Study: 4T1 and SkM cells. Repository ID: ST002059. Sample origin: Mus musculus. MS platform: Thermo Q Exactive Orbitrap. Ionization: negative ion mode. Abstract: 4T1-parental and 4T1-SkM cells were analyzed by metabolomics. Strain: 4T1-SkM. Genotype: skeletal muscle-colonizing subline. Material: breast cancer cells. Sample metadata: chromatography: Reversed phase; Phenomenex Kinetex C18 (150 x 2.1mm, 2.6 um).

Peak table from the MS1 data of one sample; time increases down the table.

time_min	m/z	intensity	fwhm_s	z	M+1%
0.78	172.961	3.7e4	1	-	-
0.78	161.045	3.4e4	2	-	-
0.78	171.027	2.6e4	1	-	-
0.78	138.030	2.3e4	5	-	-
0.78	245.114	1.9e4	2	-	-
0.78	139.050	1.9e4	2	-	-
0.79	216.919	1.0e5	2	-	-
0.79	99.924	9.8e4	2	-	-
0.79	254.917	8.9e4	2	-	-
0.79	234.859	7.5e4	2	-	-
0.79	176.900	7.2e4	2	-	-
0.79	244.888	6.3e4	2	-	-
0.79	236.856	5.5e4	2	-	-
0.79	289.010	4.8e4	2	-	-
0.79	402.995	4.7e4	6	-	-
0.79	338.989	4.1e4	6	-	-
0.79	166.974	4.1e4	3	-	-
0.79	214.874	1.9e4	2	-	-
0.80	284.916	2.3e4	9	-	-
0.80	132.922	1.9e4	5	-	-
0.80	104.974	2.7e4	2	-	-
0.80	176.863	9.5e3	5	-	-
0.81	162.841	1.1e5	6	-	-
0.81	222.915	1.0e5	9	-	-
0.81	164.839	9.5e4	7	-	-
0.81	234.869	9.2e4	7	-	-
0.81	150.886	9.1e4	6	-	-
0.81	152.883	7.2e4	6	-	-
0.81	236.866	6.6e4	6	-	-
0.81	268.801	5.3e4	5	-	-
0.81	166.834	4.8e4	6	-	-
0.81	278.830	4.7e4	7	-	-
0.81	84.950	3.9e4	5	-	-
0.81	129.870	3.5e4	6	-	-
0.81	270.798	3.5e4	4	-	-
0.81	266.804	3.4e4	4	-	-
0.81	224.912	3.4e4	9	-	-
0.81	330.801	3.0e4	4	-	-
0.81	332.846	2.9e4	6	-	-
0.81	292.828	2.9e4	5	-	-
